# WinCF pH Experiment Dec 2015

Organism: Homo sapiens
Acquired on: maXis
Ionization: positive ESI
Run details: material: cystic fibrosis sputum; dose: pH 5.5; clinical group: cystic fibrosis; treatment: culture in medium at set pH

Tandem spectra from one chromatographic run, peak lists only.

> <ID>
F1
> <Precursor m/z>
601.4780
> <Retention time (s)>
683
#m/z;RelativeIntensity
136.1202;0.06
197.1690;0.05
267.3046;0.05
309.3142;0.04
321.2942;0.11
327.8481;0.03
348.2554;0.07
350.1983;0.08
388.1994;0.05
516.1237;0.05
543.3774;0.10
546.4447;0.05
555.5205;0.07
557.3868;0.06
557.4901;0.05
558.2695;0.05
558.5937;0.06
560.5009;0.09
561.4985;0.08
562.5001;0.05
562.5331;0.04
575.3783;0.05
597.3229;0.06
598.6231;0.05
599.4285;0.05
599.5453;0.05
599.6475;0.04
601.4788;1.00

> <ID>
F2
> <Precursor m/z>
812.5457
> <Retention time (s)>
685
#m/z;RelativeIntensity
109.0802;0.09
110.0742;0.23
111.0950;0.10
134.0725;0.13
144.1127;0.25
145.1149;0.09
146.1200;0.10
147.0491;0.14
147.0910;0.18
148.0864;0.71
149.0810;0.21
149.1069;0.38
150.0629;0.12
150.1005;1.00
151.0883;0.17
151.1212;0.39
152.0833;0.32
152.1167;0.19
153.0747;0.17
184.0704;0.27
195.2096;0.10
207.9972;0.15
264.2698;0.09
616.6009;0.12
634.6083;0.18
685.4347;0.23
686.4394;0.22
810.6036;0.14

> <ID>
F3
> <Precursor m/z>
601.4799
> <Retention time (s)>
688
#m/z;RelativeIntensity
109.0987;0.05
111.1180;0.06
135.0015;0.06
152.1474;0.05
205.0999;0.05
244.0252;0.05
245.1662;0.05
286.3239;0.05
311.2892;0.08
317.1716;0.05
320.3268;0.05
349.1884;0.05
364.3969;0.06
389.2159;0.05
450.3684;0.05
459.3011;0.05
478.0294;0.05
494.5557;0.05
518.4494;0.04
543.4442;0.05
545.4619;0.08
557.3835;0.04
558.5502;0.07
559.5609;0.06
560.5081;0.04
562.5021;0.05
582.9007;0.06
601.4809;1.00

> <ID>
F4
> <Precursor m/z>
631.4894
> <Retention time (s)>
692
#m/z;RelativeIntensity
98.0710;0.25
111.1220;0.13
123.1136;0.15
125.0702;0.20
140.0800;0.12
175.1498;0.17
193.0074;0.17
243.2120;0.12
287.3167;0.13
298.2728;0.17
336.3220;0.14
367.4064;0.12
376.0955;0.15
436.9981;0.12
472.3997;0.16
510.5558;0.31
513.4727;0.15
536.5696;0.12
560.4966;0.32
561.4955;0.19
562.5043;0.15
571.4659;0.29
572.4730;0.20
573.4819;0.17
583.5577;0.13
629.4935;0.15
629.5639;0.17
631.4905;1.00

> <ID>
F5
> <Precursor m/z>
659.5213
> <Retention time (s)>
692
#m/z;RelativeIntensity
110.0705;0.12
123.0903;0.24
124.0870;0.50
125.0784;0.18
126.1093;0.12
165.1189;0.15
178.0981;0.12
181.1969;0.12
183.0641;0.12
288.1732;0.14
319.2173;0.13
375.2503;0.14
376.3036;0.12
380.3094;0.11
404.3252;0.13
495.2683;0.15
538.5775;0.11
551.3180;0.23
587.4348;0.13
591.5034;0.13
599.4969;0.47
600.4994;0.18
656.5323;0.12
657.4466;0.12
657.5415;0.17
657.6027;0.30
657.6556;0.12
659.5164;1.00

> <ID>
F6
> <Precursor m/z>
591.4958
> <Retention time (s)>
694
#m/z;RelativeIntensity
141.0938;0.16
217.1554;0.17
264.2666;0.51
272.0523;0.16
289.2175;0.15
306.2808;0.23
306.9844;0.16
307.2787;0.49
308.2883;0.44
309.2974;0.49
320.2452;0.15
320.2938;0.20
324.3156;0.16
325.3153;0.25
326.3242;0.36
471.4634;0.18
494.5163;0.15
529.4548;0.30
530.4471;0.15
532.4839;0.16
533.4669;0.15
588.1877;0.17
588.4907;0.18
588.5637;0.19
589.4497;0.39
589.4944;0.20
589.5597;0.19
591.4971;1.00

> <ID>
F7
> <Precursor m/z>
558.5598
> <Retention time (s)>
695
#m/z;RelativeIntensity
109.0742;0.09
110.1043;0.08
111.1204;0.08
112.0864;0.10
124.0843;0.08
141.0870;0.08
142.1563;0.10
161.1334;0.08
254.2862;0.09
278.2189;0.11
281.2779;0.09
282.2848;0.09
286.3045;0.08
297.2688;0.09
299.3086;0.16
305.2946;0.08
305.3189;0.12
307.2776;0.09
308.2925;0.10
319.1120;0.10
342.2479;0.08
343.2231;0.09
495.5567;0.09
516.5156;0.14
521.3018;0.08
556.5757;0.34
556.6959;0.10
558.5608;1.00

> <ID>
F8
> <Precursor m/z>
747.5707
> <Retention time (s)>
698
#m/z;RelativeIntensity
108.8889;0.13
124.0902;0.12
132.0987;0.12
149.9896;0.12
150.0967;0.12
158.9697;0.15
184.0712;1.00
249.1408;0.22
252.1274;0.14
255.2398;0.14
339.2966;0.12
341.0885;0.17
363.2718;0.14
480.5395;0.12
517.5436;0.12
539.5846;0.19
543.5538;0.12
560.5032;0.15
605.5456;0.36
606.5562;0.30
619.5299;0.46
621.5307;0.13
744.6400;0.13
744.8185;0.19
745.5558;0.51
745.5963;0.35
745.8237;0.12
747.5696;0.25

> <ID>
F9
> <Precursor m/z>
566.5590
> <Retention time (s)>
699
#m/z;RelativeIntensity
122.0811;0.05
162.1055;0.06
171.1111;0.06
225.2226;0.06
226.2531;0.07
240.2648;0.06
252.2714;0.06
254.2500;0.06
256.2763;0.08
264.2650;0.23
265.2717;0.11
271.3306;0.06
282.3120;0.12
283.2580;0.08
284.2906;0.14
306.2315;0.06
311.2914;1.00
311.3558;0.05
403.4337;0.05
491.2400;0.05
507.5664;0.08
520.5807;0.07
523.6028;0.06
563.5226;0.05
564.5166;0.08
564.6088;0.09
564.6526;0.05
564.8605;0.05

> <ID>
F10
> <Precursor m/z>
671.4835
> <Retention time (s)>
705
#m/z;RelativeIntensity
110.1102;0.17
124.0927;0.20
127.1450;0.14
136.1113;0.17
151.1509;0.15
152.1522;0.13
165.1189;0.15
178.0929;0.26
252.1721;0.14
257.1483;0.13
480.5620;0.15
483.3857;0.15
494.5626;0.14
495.3558;0.14
511.3734;0.88
512.3759;0.23
517.4653;0.20
537.5656;0.14
567.4335;0.31
567.4645;0.17
567.5293;0.13
568.4399;0.15
585.4474;0.21
613.5444;0.21
614.5735;0.13
627.4561;0.20
628.4587;0.21
671.4865;1.00

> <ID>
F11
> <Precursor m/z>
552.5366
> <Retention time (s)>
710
#m/z;RelativeIntensity
250.2538;0.09
252.2642;0.12
253.2679;0.05
264.2669;1.00
265.2664;0.18
268.2972;0.05
271.2871;0.05
279.2865;0.04
282.2784;0.23
283.2781;0.13
296.3358;0.07
298.3181;0.04
465.5258;0.04
492.5468;0.15
493.5529;0.06
494.5647;0.14
495.5755;0.07
506.5622;0.11
507.5648;0.05
510.5615;0.05
511.5654;0.05
532.5511;0.09
533.5471;0.04
534.5524;0.08
549.5806;0.04
550.6165;0.14

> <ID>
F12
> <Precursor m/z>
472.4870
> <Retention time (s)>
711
#m/z;RelativeIntensity
96.9224;0.12
110.1041;0.16
134.9983;0.16
149.1320;0.16
161.0600;0.12
197.0750;0.17
221.1696;0.14
227.1699;0.17
229.2720;0.13
235.1213;0.16
258.2893;0.21
261.1888;0.11
273.2999;0.13
275.1203;0.14
285.1817;0.13
325.3671;0.13
336.2098;0.12
338.9967;0.12
341.2552;0.16
348.1273;0.13
403.2556;0.15
432.4110;0.15
456.3625;0.13
469.5127;0.16
470.3119;0.12
470.3809;0.13
470.5078;0.21
472.4883;1.00

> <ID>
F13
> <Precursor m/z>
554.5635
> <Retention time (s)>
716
#m/z;RelativeIntensity
250.2532;0.17
251.2574;0.15
252.2705;0.24
258.2741;0.16
264.2663;0.90
265.2696;0.22
268.2584;0.19
268.2955;0.21
269.3036;0.29
278.2789;0.30
282.2739;0.29
282.3102;0.23
439.1909;0.16
464.5173;0.14
492.5483;0.32
493.5401;0.30
494.5639;0.55
495.5620;0.19
496.5684;0.19
506.4919;0.18
506.5630;0.25
507.5710;0.15
516.5063;0.47
535.6123;0.14
551.6318;0.14
552.6010;0.40
552.6416;0.16
554.5645;1.00

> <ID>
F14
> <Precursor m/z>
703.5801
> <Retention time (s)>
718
#m/z;RelativeIntensity
121.1060;0.15
165.1190;0.14
166.0945;0.38
166.1193;0.14
167.0867;0.31
167.1201;0.11
184.0709;1.00
185.0762;0.12
208.1030;0.10
209.1079;0.13
226.9538;0.13
259.1715;0.10
294.3140;0.11
367.1782;0.17
399.2968;0.16
436.4502;0.10
494.5686;0.45
496.5692;0.11
536.5840;0.12
589.4848;0.13
605.5640;0.13
642.5873;0.10
643.5703;0.21
700.4487;0.11
700.6072;0.12
700.6592;0.17
701.4237;0.16
701.5732;0.38

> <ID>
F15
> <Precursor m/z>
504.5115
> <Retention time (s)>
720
#m/z;RelativeIntensity
116.1116;0.10
121.0927;0.19
123.1201;0.16
147.1090;0.11
207.0058;0.12
237.1765;0.25
240.2717;0.12
249.0751;0.10
268.2996;0.19
285.1406;0.13
298.0872;0.10
310.0108;0.11
336.2634;0.10
347.3662;0.12
390.3062;0.16
409.4013;0.15
415.3274;0.11
443.2619;0.11
443.3749;0.14
477.4681;0.16
485.4985;0.12
501.3552;0.11
501.4175;0.15
501.5350;0.15
502.4508;0.23
502.4957;0.11
502.5355;0.11
504.5076;1.00

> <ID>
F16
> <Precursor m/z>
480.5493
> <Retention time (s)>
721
#m/z;RelativeIntensity
96.9204;0.07
111.1138;0.07
136.1230;0.08
140.0803;0.06
141.0489;0.07
150.1021;0.06
158.9678;0.08
159.0780;0.07
165.1089;0.08
176.0589;0.09
181.0880;0.08
182.0974;0.06
207.1464;0.07
220.0592;0.07
228.2346;0.09
268.2914;0.07
271.3216;0.08
311.1361;0.06
313.2049;0.06
319.2143;0.08
353.1560;0.08
363.1821;0.08
407.2532;0.07
433.2874;0.09
441.3523;0.06
457.7562;0.06
461.4298;0.06
480.5520;1.00

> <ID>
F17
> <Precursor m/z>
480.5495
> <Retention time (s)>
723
#m/z;RelativeIntensity
111.1182;0.06
123.0391;0.07
124.0865;0.07
128.0256;0.07
150.9755;0.06
163.1483;0.05
209.0711;0.05
240.2735;0.06
252.2677;0.05
256.2967;0.06
261.1505;0.07
268.2952;0.05
272.2929;0.06
274.2146;0.05
281.3011;0.05
282.3056;0.05
284.2864;0.05
301.1406;0.05
310.3448;0.05
312.3231;0.05
316.0864;0.06
320.3703;0.05
345.2332;0.07
436.3226;0.05
437.2823;0.06
440.4265;0.05
441.2938;0.06
480.5490;1.00

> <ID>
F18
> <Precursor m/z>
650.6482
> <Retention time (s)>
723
#m/z;RelativeIntensity
111.1161;0.07
112.1221;0.04
252.2693;0.09
264.2665;1.00
264.3105;0.04
265.2729;0.09
282.2813;0.12
283.2798;0.08
310.2712;0.04
384.3338;0.04
421.2692;0.04
494.5733;0.08
536.5858;0.08
537.5828;0.05
587.4778;0.05
587.5343;0.04
588.5106;0.04
588.5450;0.08
632.6352;0.06
634.6444;0.04
647.5522;0.13
647.6270;0.07
648.5525;0.10
648.7364;0.04

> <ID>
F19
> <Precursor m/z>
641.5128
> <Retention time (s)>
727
#m/z;RelativeIntensity
109.1038;0.15
124.0907;0.14
125.1364;0.20
132.1022;0.13
171.0986;0.15
211.2060;0.13
252.2663;0.59
264.2654;0.63
265.2722;0.39
283.2782;0.14
286.3207;0.16
304.9155;0.15
305.1342;0.12
311.2900;0.34
316.2343;0.13
337.9359;0.14
385.2144;0.15
445.4924;0.14
510.5622;0.16
511.5673;0.23
553.4070;0.13
583.2659;0.13
585.4976;0.30
602.5933;0.16
638.6653;0.14
639.3517;0.13
639.5973;0.14
641.5128;1.00

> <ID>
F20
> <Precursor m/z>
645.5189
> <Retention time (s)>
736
#m/z;RelativeIntensity
98.0803;0.38
109.1029;0.37
112.0986;0.46
124.0861;0.45
125.0867;0.35
125.1268;0.33
144.0869;0.40
263.2678;0.31
264.2660;0.68
268.3008;0.38
329.1064;0.33
339.1937;0.33
397.9867;0.35
480.4662;0.43
487.5292;0.37
494.5800;0.46
504.5478;0.36
512.5453;0.42
525.5114;0.46
577.4814;0.49
585.5154;1.00
586.5244;0.38
587.5229;0.64
588.5409;0.42
642.5153;0.42
642.5818;0.37
643.5636;0.47
643.6122;0.65

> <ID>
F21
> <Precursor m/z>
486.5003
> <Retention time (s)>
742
#m/z;RelativeIntensity
105.0753;0.14
123.1203;0.09
125.0779;0.08
162.9980;0.12
181.0739;0.13
199.9989;0.09
209.1078;0.08
219.2046;0.11
240.2697;0.11
251.1252;0.10
255.2849;0.07
296.2952;0.11
297.3329;0.11
301.1742;0.08
349.1436;0.08
351.1859;0.10
351.2902;0.08
361.1501;0.08
368.1996;0.08
385.1553;0.12
395.4487;0.08
429.2330;0.09
437.4847;0.08
442.0997;0.08
484.4047;0.11
484.5228;0.09
484.5534;0.10
486.5025;1.00

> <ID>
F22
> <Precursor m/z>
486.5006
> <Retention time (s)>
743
#m/z;RelativeIntensity
109.1007;0.16
118.0862;0.14
132.1033;0.14
156.9910;0.13
158.9598;0.15
163.1069;0.09
173.1323;0.12
177.0728;0.10
188.0790;0.12
209.1132;0.09
227.2499;0.09
257.2192;0.11
258.2756;0.10
258.3044;0.12
303.1745;0.09
322.3109;0.11
327.2296;0.13
355.2464;0.10
374.3583;0.11
375.8445;0.17
377.2911;0.10
401.2726;0.11
439.2862;0.12
443.4082;0.10
465.5218;0.09
484.4774;0.10
484.5420;0.09
486.5002;1.00

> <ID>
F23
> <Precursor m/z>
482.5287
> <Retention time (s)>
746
#m/z;RelativeIntensity
123.1188;0.13
129.0917;0.11
140.0735;0.13
156.0317;0.11
165.1629;0.11
173.0599;0.12
202.9821;0.10
210.1186;0.11
210.2166;0.13
226.2508;0.10
229.0737;0.11
242.2466;0.12
248.2361;0.10
254.2861;0.33
255.2808;0.09
258.2780;0.15
266.9391;0.11
282.3238;0.13
286.3111;0.10
296.3338;0.10
309.1622;0.10
361.0870;0.10
364.1533;0.10
437.2990;0.10
438.4013;0.11
464.5228;0.18
480.5484;0.85
482.5264;1.00

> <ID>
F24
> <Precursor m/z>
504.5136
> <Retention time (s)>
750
#m/z;RelativeIntensity
111.1178;0.09
135.0026;0.07
137.0940;0.11
149.1292;0.08
167.0788;0.08
180.1067;0.07
195.1009;0.07
209.1048;0.06
212.1021;0.09
226.2533;0.08
226.9626;0.09
242.2828;0.07
252.2288;0.08
253.2559;0.09
263.1193;0.07
263.1547;0.07
282.3045;0.06
361.2708;0.14
369.2606;0.07
375.1591;0.06
387.3351;0.07
435.1217;0.09
441.3640;0.08
443.4296;0.08
447.2651;0.10
455.3554;0.08
457.3670;0.06
504.5131;1.00

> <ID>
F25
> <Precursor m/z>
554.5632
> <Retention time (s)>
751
#m/z;RelativeIntensity
124.1108;0.11
127.9784;0.11
137.1317;0.11
245.2322;0.11
254.2821;0.15
256.2673;0.23
266.2823;0.12
268.3049;0.17
282.3143;0.33
286.3080;0.15
295.2944;0.14
361.2457;0.12
492.5413;0.25
493.5480;0.13
494.5641;0.12
496.5705;0.14
506.5637;0.18
510.5639;0.12
512.5650;0.15
520.5621;0.14
523.7601;0.11
534.5588;0.13
534.5914;0.18
536.5532;0.13
536.6223;0.13
551.5884;0.16
552.6083;0.20
554.5641;1.00

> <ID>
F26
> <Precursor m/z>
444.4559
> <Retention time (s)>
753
#m/z;RelativeIntensity
98.9271;0.09
105.0676;0.07
109.1013;0.09
124.0423;0.08
128.0685;0.06
137.1366;0.10
166.0995;0.08
167.0513;0.07
180.1423;0.07
184.0750;0.10
191.1322;0.06
193.0166;0.10
212.2364;0.10
252.1764;0.10
253.1085;0.07
271.0213;0.10
271.1227;0.08
274.8836;0.08
277.1790;0.10
301.1272;0.06
317.1444;0.09
321.1301;0.08
379.1646;0.09
388.2414;0.11
407.0539;0.09
428.3416;0.10
441.5016;0.09
444.4557;1.00

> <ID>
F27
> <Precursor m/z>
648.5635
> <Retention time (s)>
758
#m/z;RelativeIntensity
95.0895;0.08
125.1313;0.10
135.1206;0.07
153.0856;0.06
218.9165;0.09
226.2597;0.07
252.2662;0.16
262.2462;0.07
264.2649;1.00
265.2702;0.29
282.2791;0.33
403.2871;0.06
473.3989;0.06
493.9945;0.07
511.4618;0.07
520.2707;0.08
584.2118;0.07
585.5271;0.18
586.5018;0.09
587.5347;0.42
588.5305;0.14
605.4625;0.06
632.6276;0.09
645.5173;0.32
645.6145;0.08
646.5313;0.11
646.6361;0.10
648.5601;0.51

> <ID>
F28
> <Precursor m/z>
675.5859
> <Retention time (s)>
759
#m/z;RelativeIntensity
137.1035;0.12
146.1176;0.15
149.0205;0.12
164.0124;0.11
176.0641;0.10
221.0098;0.15
253.1330;0.13
282.3184;0.10
283.2008;0.12
292.3012;0.19
293.3055;0.10
326.2854;0.11
371.2311;0.10
431.2745;0.12
451.4153;0.12
510.5675;0.16
613.5268;0.13
613.5459;0.18
614.5101;0.11
615.5517;0.15
633.5189;0.12
663.1073;0.11
672.6202;0.22
673.4595;0.14
673.5338;0.53
673.5747;0.28
673.6257;0.41
675.5809;1.00

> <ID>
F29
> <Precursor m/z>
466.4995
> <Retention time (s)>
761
#m/z;RelativeIntensity
98.0963;0.11
109.1037;0.10
124.0930;0.12
127.1162;0.12
135.1208;0.11
193.1875;0.13
198.1818;0.10
209.1111;0.13
214.2136;0.11
242.2451;0.13
242.2859;0.11
254.1274;0.12
254.2891;0.11
255.2950;0.13
260.2548;0.11
263.0620;0.12
281.3043;0.10
287.3277;0.15
294.3077;0.14
296.3438;0.11
325.1342;0.10
328.3683;0.10
333.2095;0.13
365.1400;0.11
377.2115;0.14
464.3987;0.13
464.4714;0.21
466.4974;1.00

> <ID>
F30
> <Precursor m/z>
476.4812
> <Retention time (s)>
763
#m/z;RelativeIntensity
109.0991;0.17
110.0730;0.11
113.0544;0.13
121.1041;0.14
124.0846;0.13
135.0031;0.12
151.1026;0.11
165.0914;0.12
173.1018;0.15
182.1568;0.14
189.1228;0.14
224.9911;0.16
226.9575;0.12
228.2350;0.11
245.1139;0.14
270.3145;0.11
277.1092;0.12
303.3006;0.13
391.2471;0.14
430.3636;0.11
431.3138;0.14
431.3481;0.11
432.2421;0.13
433.3214;0.13
474.2655;0.12
474.3001;0.16
474.4348;0.12
476.4832;1.00

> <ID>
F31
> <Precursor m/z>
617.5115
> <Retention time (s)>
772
#m/z;RelativeIntensity
111.1160;0.12
124.0819;0.10
135.1138;0.11
149.0932;0.14
210.1213;0.10
216.9154;0.19
221.2170;0.12
277.3008;0.10
301.1368;0.10
306.2859;0.22
323.3010;0.16
335.3397;0.10
340.3524;0.10
341.2899;0.12
353.3513;0.16
414.2881;0.10
415.1829;0.11
477.2394;0.10
484.5325;0.11
511.5748;0.12
538.6037;0.11
550.3438;0.10
555.4987;0.10
558.4789;0.12
613.1908;0.19
614.5620;0.17
615.5323;0.23
617.5143;1.00

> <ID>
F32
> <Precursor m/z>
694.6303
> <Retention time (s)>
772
#m/z;RelativeIntensity
99.0732;0.11
118.0867;0.13
154.0983;0.12
167.1794;0.13
184.0750;0.12
225.1489;0.11
226.1523;0.12
226.2480;0.11
263.1587;0.11
267.1239;0.11
277.2611;0.11
289.1197;0.13
295.1472;0.10
305.1344;0.11
318.2882;0.12
339.2896;0.12
342.9428;0.10
393.2467;0.11
431.2708;0.11
451.4454;0.11
451.5003;0.11
551.5123;0.11
552.5314;0.17
563.4368;0.11
630.5560;0.12
637.4836;0.11
692.5710;0.12
694.6282;1.00

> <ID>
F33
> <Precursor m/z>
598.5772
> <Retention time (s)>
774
#m/z;RelativeIntensity
104.0692;0.09
118.0887;0.09
122.0826;0.21
123.1226;0.11
168.1780;0.08
195.1289;0.09
240.2360;0.10
255.2374;0.10
271.2789;0.09
285.2451;0.10
298.3074;0.11
301.0605;0.11
311.2913;1.00
311.3429;0.12
312.2934;0.31
313.2969;0.10
319.2141;0.09
348.3642;0.11
351.2643;0.13
388.3391;0.09
439.4206;0.10
465.5252;0.09
535.2863;0.09
553.4721;0.09
583.5488;0.09
596.5569;0.09
596.6064;0.26
598.5739;0.20

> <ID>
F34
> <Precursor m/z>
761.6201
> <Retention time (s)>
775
#m/z;RelativeIntensity
104.9896;0.04
110.0702;0.05
133.0945;0.06
144.1129;0.06
184.0725;1.00
185.0743;0.14
195.0007;0.05
195.2090;0.05
231.1684;0.05
339.2847;0.05
508.5935;0.05
510.5633;0.05
518.5242;0.05
543.6004;0.05
639.5256;0.05
639.5910;0.05
643.5460;0.07
700.0013;0.06
701.5961;0.04
702.6230;0.06
754.4852;0.05
757.3875;0.05
757.6082;0.06
758.6647;0.06
759.5729;0.14
759.6398;0.10
759.6872;0.12
761.6204;0.27

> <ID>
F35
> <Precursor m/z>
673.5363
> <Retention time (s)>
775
#m/z;RelativeIntensity
124.0814;0.10
132.0987;0.11
150.0237;0.11
180.0718;0.12
184.0726;0.12
210.1061;0.12
311.3018;0.12
313.2679;0.19
350.2545;0.12
358.2502;0.14
389.3757;0.11
391.2714;0.13
396.1797;0.13
409.3423;0.13
482.5260;0.12
509.4394;0.10
554.5095;0.11
556.5148;0.16
611.4951;0.16
613.5185;0.20
614.5083;0.10
614.5496;0.26
615.5497;0.11
617.5114;0.18
617.5972;0.11
618.5164;0.12
671.6341;0.11
673.5347;1.00

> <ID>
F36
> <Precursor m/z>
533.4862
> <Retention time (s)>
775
#m/z;RelativeIntensity
123.0826;0.37
210.1868;0.46
234.1186;0.43
239.2412;0.37
262.1428;0.39
264.2650;0.42
265.1576;0.41
266.0972;0.37
266.1426;0.43
268.2991;0.38
270.2838;0.45
284.2932;0.63
286.3102;0.47
327.1541;0.45
450.2238;0.48
473.3198;0.46
478.4891;0.37
505.5409;0.39
508.4034;0.43
516.5164;0.58
517.5416;0.46
518.5661;0.37
530.5137;0.50
530.5487;0.65
531.3793;0.39
531.4179;0.66
531.4797;1.00
533.4928;0.50

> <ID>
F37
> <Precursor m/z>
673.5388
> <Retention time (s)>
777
#m/z;RelativeIntensity
126.1407;0.14
142.1678;0.17
149.0227;0.14
184.0739;0.15
282.2817;0.14
294.2460;0.19
311.2659;0.14
315.0334;0.15
336.2679;0.19
353.3540;0.14
381.1556;0.14
406.0225;0.15
495.5497;0.15
540.5917;0.14
555.5518;0.20
613.5079;0.17
613.5515;0.14
613.6122;0.24
614.5298;0.32
614.5488;0.27
615.5346;0.39
615.5496;0.37
616.5575;0.19
617.5242;0.13
635.5471;0.15
666.4493;0.14
671.6194;0.28
673.5425;1.00

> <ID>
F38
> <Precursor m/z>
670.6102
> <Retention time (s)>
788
#m/z;RelativeIntensity
110.1124;0.17
111.1204;0.11
124.0863;0.31
125.0825;0.10
125.1314;0.11
145.0551;0.12
159.1207;0.10
164.1169;0.10
165.1120;0.12
166.0927;0.40
166.1221;0.11
167.1022;0.23
206.8919;0.15
267.1725;0.11
290.2191;0.12
291.2733;0.11
325.2609;0.11
479.5175;0.11
495.2991;0.12
531.5220;0.15
546.3401;0.10
549.2714;0.12
611.5610;0.11
612.6540;0.12
613.5220;0.13
667.2041;0.10
668.4525;0.12
670.6140;1.00

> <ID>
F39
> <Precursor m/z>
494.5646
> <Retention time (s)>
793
#m/z;RelativeIntensity
114.8942;0.04
133.9840;0.03
140.9017;0.06
149.1320;0.03
155.0102;0.02
171.0207;0.03
193.0051;0.02
202.8516;0.03
224.0198;0.03
231.0635;0.03
242.2815;0.08
253.1490;0.03
271.3151;0.03
297.1245;0.03
301.1334;0.04
321.1318;0.03
324.1491;0.03
327.0726;0.02
337.1509;0.03
344.1514;0.03
365.3070;0.03
399.1067;0.03
400.8123;0.03
429.1267;0.03
441.8163;0.02
474.8712;0.03
479.2348;0.02
494.5649;1.00
